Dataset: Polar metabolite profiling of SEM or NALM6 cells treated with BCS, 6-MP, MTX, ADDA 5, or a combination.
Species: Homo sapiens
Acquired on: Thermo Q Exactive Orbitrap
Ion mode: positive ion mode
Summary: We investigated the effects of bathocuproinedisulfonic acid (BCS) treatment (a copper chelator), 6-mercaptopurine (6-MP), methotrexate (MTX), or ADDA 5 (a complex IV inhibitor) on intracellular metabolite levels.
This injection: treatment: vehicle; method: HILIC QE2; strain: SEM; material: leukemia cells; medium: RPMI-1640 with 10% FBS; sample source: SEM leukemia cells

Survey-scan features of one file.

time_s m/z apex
143 338.098 5.2e6
143 220.072 3.0e6
143 445.052 2.9e6
143 151.087 2.8e6
143 198.149 2.4e6
143 447.096 2.1e6
143 261.087 1.7e6
143 178.098 1.6e6
143 529.048 1.6e6
143 347.084 1.5e6
143 309.108 1.4e6
144 239.066 7.1e8
144 195.077 7.7e7
144 133.076 2.2e7
144 137.071 1.9e7
144 177.066 1.3e7
144 336.064 9.7e6
144 279.097 5.8e6
144 136.063 4.1e6
144 250.118 3.0e6
144 485.111 2.0e6
144 398.047 2.0e6
144 147.055 2.0e6
144 150.079 1.8e6
144 341.097 1.6e6
144 586.123 1.4e6
144 295.092 1.4e6
146 240.064 4.0e6
146 114.091 2.2e6
146 404.075 1.3e6
148 114.091 3.3e6
150 121.076 1.9e7
150 241.081 2.0e6
151 167.081 3.4e8
151 149.071 5.5e7
151 355.113 1.9e7
151 136.063 7.7e6
151 413.125 4.1e6
151 120.068 4.0e6
151 341.141 3.0e6
